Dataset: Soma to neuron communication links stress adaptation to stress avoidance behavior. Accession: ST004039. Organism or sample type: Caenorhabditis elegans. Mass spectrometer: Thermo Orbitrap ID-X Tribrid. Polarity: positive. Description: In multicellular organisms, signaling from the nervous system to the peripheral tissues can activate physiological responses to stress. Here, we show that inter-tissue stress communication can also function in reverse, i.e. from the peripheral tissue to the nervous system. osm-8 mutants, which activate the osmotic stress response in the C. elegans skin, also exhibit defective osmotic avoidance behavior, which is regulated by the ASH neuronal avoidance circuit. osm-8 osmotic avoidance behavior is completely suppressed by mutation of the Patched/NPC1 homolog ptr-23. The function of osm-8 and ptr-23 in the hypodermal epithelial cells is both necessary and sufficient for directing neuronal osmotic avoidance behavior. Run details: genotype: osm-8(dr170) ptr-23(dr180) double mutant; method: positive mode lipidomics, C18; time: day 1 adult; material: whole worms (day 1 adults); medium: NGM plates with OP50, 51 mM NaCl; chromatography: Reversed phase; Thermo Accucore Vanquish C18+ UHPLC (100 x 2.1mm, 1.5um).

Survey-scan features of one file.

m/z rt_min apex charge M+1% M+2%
711.494 7.79 6.4e5 1 48 -
392.264 7.79 2.5e5 - - -
432.295 7.79 2.3e5 - - -
782.532 7.79 2.1e5 1 55 -
690.567 7.79 1.8e5 - - -
690.506 7.82 8.8e5 1 41 -
854.568 7.82 4.7e5 1 63 -
413.266 7.82 2.8e5 1 36 -
436.342 7.84 5.8e5 - - -
408.259 7.84 2.8e5 - - -
352.233 7.84 2.3e5 - - -
450.269 7.84 1.8e5 - - -
478.301 7.84 1.8e5 - - -
836.577 7.87 4.0e5 1 61 -
834.563 7.87 3.5e5 1 58 -
724.514 7.89 3.7e5 1 47 -
737.511 7.89 2.3e5 - - -
750.503 7.89 2.1e5 1 35 -
710.475 7.92 1.4e6 1 43 9
696.483 7.92 6.9e5 1 43 -
814.536 7.92 4.4e5 - - -
738.506 7.92 3.0e5 1 65 -
850.605 7.92 1.6e5 - - -
815.542 7.95 4.0e5 2 89 -
1483.003 7.95 2.5e5 1 106 59
842.510 7.95 2.4e5 1 64 -
888.560 7.95 2.1e5 - - -
707.569 7.97 3.0e5 - - -
804.617 7.97 2.6e5 - - -
1217.820 7.97 2.4e5 1 48 -
921.668 7.97 2.1e5 1 47 -
827.038 7.97 1.8e5 - - -
804.461 7.97 1.7e5 - - -
816.553 8.00 1.5e6 - - -
818.558 8.00 2.2e5 - - -
804.631 8.00 1.9e5 - - -
905.673 8.00 1.7e5 - - -
852.552 8.02 4.5e5 1 50 -
804.514 8.05 6.0e5 1 44 -
698.476 8.05 3.2e5 1 40 -
891.656 8.05 2.3e5 - - -
630.806 8.05 2.3e5 - - -
796.535 8.05 2.3e5 2 119 -
1217.318 8.05 1.8e5 1 77 -
856.605 8.05 1.7e5 1 48 -
354.373 8.07 7.3e5 1 26 -
766.501 8.07 3.3e5 - - -
788.006 8.07 2.9e5 - - -
888.623 8.07 2.3e5 1 63 -
813.538 8.07 1.6e5 - - -
824.591 8.10 1.8e6 1 49 16
1482.052 8.10 4.7e5 1 90 44
767.495 8.10 3.2e5 - - -
853.643 8.10 1.9e5 1 43 -
788.258 8.10 1.7e5 - - -
808.031 8.10 1.5e5 - - -
802.596 8.12 3.1e5 1 54 -
745.968 8.12 1.7e5 - - -
736.491 8.15 5.6e5 1 57 -
839.554 8.15 4.3e5 1 40 -
812.591 8.15 3.5e5 1 50 -
776.520 8.17 8.9e5 1 50 -
786.507 8.17 8.5e5 1 53 -
705.554 8.17 6.0e5 1 41 -
745.720 8.17 2.1e5 - - -
836.579 8.20 3.0e5 1 59 -
320.207 8.20 2.4e5 - - -
436.342 8.22 7.1e5 1 37 -
406.243 8.22 4.2e5 1 21 -
462.306 8.22 1.9e5 - - -
393.409 8.22 1.8e5 - - -
378.248 8.22 1.7e5 - - -
385.183 8.22 1.5e5 - - -
435.381 8.25 7.8e5 1 25 -
888.559 8.25 6.8e5 1 61 19
395.388 8.25 4.4e5 1 25 -
678.507 8.25 3.9e5 1 43 -
796.512 8.25 3.1e5 1 40 -
392.264 8.25 2.5e5 - - -
348.238 8.25 2.1e5 - - -
352.233 8.25 2.0e5 - - -
439.414 8.25 2.0e5 - - -
422.275 8.25 1.8e5 - - -
363.221 8.25 1.7e5 - - -
329.157 8.25 1.5e5 - - -
358.222 8.25 1.5e5 - - -
762.506 8.27 5.2e5 1 53 -
404.264 8.27 3.5e5 1 25 -
448.290 8.27 3.0e5 1 25 -
332.207 8.27 2.7e5 - - -
388.233 8.27 1.9e5 - - -
782.534 8.27 1.5e5 1 44 -
823.604 8.30 1.0e6 1 48 -
364.233 8.30 4.4e5 1 21 -
724.491 8.30 3.9e5 - - -
408.259 8.30 3.2e5 1 20 -
360.238 8.30 2.5e5 - - -
464.285 8.30 2.5e5 - - -
388.269 8.30 2.1e5 - - -
390.212 8.30 1.7e5 - - -
330.227 8.30 1.7e5 - - -
446.311 8.30 1.7e5 - - -
290.196 8.30 1.6e5 - - -
346.222 8.33 4.4e5 1 20 -
350.217 8.33 3.6e5 - - -
718.619 8.33 2.1e5 - - -
418.280 8.33 1.8e5 - - -
790.538 8.35 1.4e6 1 58 -
674.475 8.35 2.2e5 - - -
812.520 8.35 1.7e5 - - -
752.522 8.40 1.2e6 1 41 -
830.527 8.40 2.9e5 - - -
824.587 8.40 1.6e5 - - -
480.477 8.43 3.4e5 - - -
726.505 8.43 2.8e5 1 37 -
686.475 8.45 7.0e5 1 42 -
447.347 8.45 2.2e5 - - -
917.673 8.45 1.8e5 1 64 -
411.419 8.48 7.7e5 1 28 -
814.596 8.48 3.9e5 1 56 -
868.525 8.48 3.0e5 1 47 -
841.558 8.48 2.7e5 2 97 -
853.053 8.48 1.9e5 - - -
931.690 8.48 1.5e5 1 56 -
830.609 8.50 9.4e5 - - -
830.502 8.50 2.7e5 1 54 -
830.650 8.50 1.9e5 1 56 -
947.685 8.50 1.7e5 1 52 -
1213.329 8.50 1.7e5 - - -
760.549 8.53 2.2e5 1 49 -
723.588 8.55 1.0e6 1 43 -
362.298 8.55 2.6e5 2 41 -
1398.019 8.58 9.3e5 1 100 51
1348.003 8.58 4.9e5 1 76 28
1360.003 8.58 4.7e5 1 84 48
514.483 8.58 3.0e5 1 28 -
902.575 8.58 2.8e5 1 52 -
1484.068 8.58 1.6e5 1 114 -
800.591 8.60 5.9e5 1 49 -
1309.988 8.60 4.5e5 1 97 33
836.579 8.60 2.4e5 1 46 -
914.575 8.63 1.0e6 1 60 15
674.475 8.63 4.6e5 1 46 -
334.222 8.63 2.8e5 - - -
858.482 8.66 6.0e5 1 66 29
886.513 8.66 4.9e5 1 56 30
776.520 8.66 4.0e5 1 53 -
899.509 8.66 3.3e5 1 63 -
686.475 8.66 3.1e5 - - -
812.591 8.66 2.2e5 - - -
352.233 8.66 1.5e5 - - -
404.264 8.68 3.2e5 1 16 -
721.585 8.68 2.0e5 1 54 -
827.555 8.71 3.2e5 - - -
788.591 8.71 2.5e5 1 45 -
413.266 8.71 2.0e5 - - -
802.535 8.73 1.2e6 1 52 -
712.491 8.73 1.2e6 1 46 10
838.607 8.73 7.8e5 1 47 -
828.551 8.78 1.3e6 1 61 -
864.621 8.78 8.9e5 1 59 16
851.610 8.81 1.1e6 1 38 8
817.558 8.81 1.9e5 - - -
858.801 8.81 1.6e5 - - -
792.602 8.83 1.1e6 1 47 -
792.515 8.83 9.7e5 1 36 -
792.591 8.83 7.5e5 1 66 -
792.615 8.83 5.4e5 1 39 -
804.046 8.83 3.5e5 - - -
879.659 8.83 3.0e5 1 72 -
636.460 8.83 2.2e5 - - -
1206.325 8.83 1.9e5 2 120 -
893.672 8.86 2.2e5 1 51 -
1199.316 8.86 2.2e5 2 163 -
830.511 8.86 1.8e5 1 64 -
792.490 8.88 3.9e5 1 49 -
1481.106 8.88 1.9e5 1 113 -
852.551 8.93 6.8e5 1 52 -
888.622 8.93 4.2e5 1 55 -
762.564 8.93 3.2e5 1 44 -
1485.072 8.93 1.9e5 - - -
752.520 8.96 8.2e5 1 48 -
724.491 8.96 6.6e5 1 48 -
788.591 8.96 5.2e5 1 42 -
840.550 8.96 2.9e5 1 60 -
876.622 8.96 2.0e5 1 59 -
714.504 8.96 1.7e5 - - -
364.233 8.99 4.4e5 - - -
360.238 8.99 2.5e5 - - -
388.269 8.99 2.3e5 - - -
462.306 8.99 2.3e5 - - -
728.522 8.99 2.1e5 1 55 -
436.342 9.01 6.3e5 - - -
406.243 9.01 4.1e5 - - -
350.217 9.01 3.5e5 - - -
404.264 9.01 3.5e5 - - -
408.259 9.01 3.2e5 - - -
334.222 9.01 3.1e5 - - -
413.266 9.01 2.8e5 1 25 -
306.191 9.01 2.3e5 - - -
392.264 9.01 2.3e5 - - -
352.233 9.01 2.2e5 - - -
654.530 9.01 2.0e5 - - -
390.249 9.04 3.7e5 1 18 -
448.290 9.04 3.1e5 - - -
418.243 9.04 2.5e5 - - -
464.285 9.04 2.3e5 - - -
827.555 9.04 2.0e5 - - -
418.280 9.04 1.8e5 - - -
316.212 9.06 2.1e5 - - -
374.254 9.06 1.8e5 - - -
386.254 9.06 1.6e5 - - -
662.476 9.09 1.1e6 1 39 -
348.238 9.09 2.3e5 - - -
856.585 9.09 2.3e5 1 63 -
790.535 9.11 1.3e6 1 44 -
768.599 9.11 1.7e5 - - -
750.507 9.14 1.0e6 1 43 -
432.295 9.14 2.2e5 - - -
768.590 9.14 1.8e5 - - -
406.280 9.14 1.6e5 - - -
1486.085 9.14 1.5e5 1 92 42
332.207 9.16 2.9e5 - - -
847.603 9.16 1.6e5 - - -
700.491 9.19 1.3e6 1 44 11
723.588 9.19 1.1e6 1 47 13
814.607 9.19 8.1e5 1 43 15
740.521 9.19 4.3e5 1 40 -
1474.085 9.19 1.7e5 1 101 -
776.591 9.21 2.3e5 1 57 -
478.301 9.21 1.9e5 - - -
836.594 9.21 1.9e5 1 52 -
390.212 9.21 1.8e5 - - -
460.290 9.21 1.7e5 - - -
712.491 9.24 8.6e5 1 58 12
885.548 9.24 7.0e5 1 54 18
625.519 9.24 4.3e5 1 32 -
420.259 9.24 3.4e5 - - -
930.606 9.24 3.2e5 1 48 -
907.530 9.24 3.1e5 1 69 -
816.551 9.24 2.9e5 - - -
586.540 9.24 2.1e5 - - -
928.591 9.24 1.9e5 1 69 -
437.345 9.24 1.6e5 - - -
754.538 9.26 4.2e5 1 56 -
719.569 9.26 2.3e5 1 41 -
738.507 9.32 1.0e6 1 48 -
788.591 9.32 3.3e5 1 59 -
692.522 9.32 1.9e5 - - -
854.566 9.34 1.4e6 1 53 18
890.638 9.34 8.9e5 1 59 16
441.467 9.34 5.9e5 1 32 25
752.518 9.34 5.3e5 1 46 -
405.445 9.34 3.8e5 1 25 -
1274.003 9.34 3.3e5 1 84 32
588.556 9.34 2.8e5 1 43 -
571.529 9.34 2.4e5 - - -
647.512 9.34 2.1e5 - - -
852.623 9.34 2.0e5 - - -
1300.018 9.34 2.0e5 1 80 -
716.523 9.34 1.8e5 - - -
1498.084 9.37 2.9e5 1 81 -
1235.988 9.37 1.6e5 - - -
790.535 9.39 1.5e6 1 44 -
826.607 9.39 7.2e5 1 65 -
554.441 9.39 7.1e5 1 31 -
407.425 9.39 6.8e5 1 39 -
764.522 9.39 6.5e5 1 39 -
442.462 9.39 3.6e5 1 40 -
768.516 9.39 2.0e5 - - -
612.483 9.39 1.8e5 - - -
802.536 9.42 1.2e6 1 47 -
838.606 9.42 5.8e5 1 55 17
780.506 9.42 3.5e5 - - -
780.598 9.42 1.9e5 - - -
652.493 9.42 1.7e5 - - -
783.563 9.44 1.2e6 1 13 -
799.055 9.44 1.9e5 - - -
726.506 9.47 5.4e5 1 45 -
844.525 9.47 2.4e5 - - -
806.505 9.49 6.3e5 1 59 -
818.061 9.49 5.2e5 - - -
893.673 9.49 3.6e5 1 57 -
907.687 9.49 3.1e5 1 38 -
806.476 9.49 3.1e5 1 56 -
427.414 9.49 2.9e5 - - -
807.182 9.49 1.8e5 3 206 -
807.523 9.52 1.1e6 1 19 -
923.683 9.52 1.8e5 1 57 -
805.950 9.52 1.6e5 1 57 -
807.611 9.54 7.4e5 - - -
806.632 9.54 7.3e5 - - -
1220.342 9.54 3.4e5 2 170 -
688.491 9.57 1.5e6 1 44 9
650.476 9.57 7.5e5 1 34 -
1494.054 9.57 3.4e5 1 89 -
829.053 9.57 1.7e5 - - -
512.467 9.62 2.6e5 - - -
805.555 9.65 8.9e5 - - -
399.337 9.65 4.1e5 1 30 -
782.508 9.67 1.7e5 - - -
766.536 9.70 1.6e6 1 44 -
1488.100 9.70 1.1e6 1 96 47
570.547 9.70 6.4e5 1 45 -
742.561 9.70 5.2e5 1 41 -
794.520 9.70 3.4e5 1 47 -
1486.106 9.70 3.3e5 1 76 -
1450.083 9.70 2.9e5 1 72 -
728.520 9.70 2.1e5 - - -
787.619 9.70 2.0e5 1 53 -
764.543 9.70 1.6e5 1 52 -
816.551 9.72 1.8e6 1 43 -
852.622 9.72 1.2e6 1 53 15
802.606 9.72 7.5e5 1 54 23
368.389 9.72 5.6e5 1 26 -
758.581 9.72 1.6e5 - - -
832.525 9.77 1.5e5 - - -
840.622 9.80 9.8e5 - - -
754.538 9.80 5.3e5 1 59 -
714.507 9.82 1.2e6 1 39 11
740.520 9.82 5.4e5 1 47 -
776.591 9.82 2.9e5 1 44 -
818.570 9.82 2.0e5 - - -
676.491 9.85 1.1e6 1 41 -
890.638 9.87 1.1e6 1 51 20
854.566 9.90 1.6e6 1 55 15
814.536 9.90 3.9e5 1 40 -
850.607 9.90 3.1e5 1 72 -
448.291 9.90 2.8e5 1 23 -
334.222 9.90 2.5e5 - - -
832.544 9.90 2.2e5 - - -
360.238 9.90 2.1e5 - - -
832.637 9.90 2.1e5 1 46 -
1106.783 9.90 1.9e5 1 75 -
446.275 9.90 1.8e5 - - -
348.238 9.90 1.6e5 - - -
698.499 9.92 7.4e5 1 47 -
726.530 9.92 5.6e5 1 59 -
436.342 9.92 4.7e5 1 28 -
739.527 9.92 4.2e5 - - -
350.217 9.92 3.1e5 - - -
553.895 9.92 3.1e5 2 69 -
408.259 9.92 2.4e5 - - -
392.264 9.92 2.0e5 - - -
434.275 9.92 1.9e5 - - -
742.539 9.95 2.3e5 1 48 -
413.266 9.95 2.3e5 1 31 -
432.295 9.95 1.9e5 - - -
374.254 9.95 1.8e5 - - -
464.285 9.95 1.7e5 - - -
916.591 9.95 1.6e5 1 50 -
688.491 9.98 6.8e5 1 44 13
790.538 9.98 4.9e5 1 45 -
364.233 9.98 3.2e5 - - -
726.507 10.00 1.7e6 1 45 11
752.522 10.00 2.6e5 - - -
778.536 10.03 3.7e5 1 44 -
703.575 10.05 1.0e6 1 39 11
706.538 10.05 4.5e5 1 45 -
814.607 10.05 2.9e5 1 57 28
744.588 10.05 2.8e5 - - -
1494.053 10.05 1.8e5 1 85 -
1464.005 10.05 1.6e5 1 70 -
1488.100 10.08 1.3e6 1 106 48
802.606 10.08 1.3e6 1 56 14
1482.053 10.08 9.5e5 1 103 56
767.536 10.08 7.3e5 - - -
1476.006 10.08 5.7e5 1 88 37
760.488 10.08 3.4e5 1 44 -
730.538 10.10 5.7e5 1 43 -
744.598 10.10 3.0e5 1 39 -
782.531 10.10 3.0e5 - - -
781.557 10.10 2.9e5 - - -
841.570 10.10 2.8e5 1 51 -
782.508 10.10 1.8e5 1 46 -
840.622 10.13 1.6e6 1 51 13
804.551 10.13 1.6e6 - - -
427.251 10.13 6.3e5 1 18 11
587.343 10.13 4.3e5 1 42 10
604.370 10.15 6.6e5 1 46 13
714.507 10.18 6.6e5 1 49 -
735.601 10.18 5.3e5 1 45 12
786.504 10.18 4.7e5 1 47 -
852.622 10.25 1.8e6 1 50 15
794.618 10.25 4.3e5 1 56 -
881.674 10.25 1.7e5 - - -
770.523 10.28 1.7e5 - - -
792.551 10.31 1.1e6 1 48 -
828.622 10.31 7.9e5 1 50 -
734.560 10.31 4.3e5 1 21 -
880.590 10.31 2.4e5 1 54 -
752.522 10.33 1.4e6 1 51 -
916.590 10.33 1.6e5 - - -
664.491 10.36 9.1e5 1 44 -
1473.072 10.36 1.7e5 1 59 -
808.522 10.38 2.8e5 1 53 -
808.545 10.41 7.2e5 1 43 -
733.585 10.41 6.0e5 1 47 -
726.507 10.41 4.6e5 1 47 15
808.534 10.41 4.1e5 1 75 -
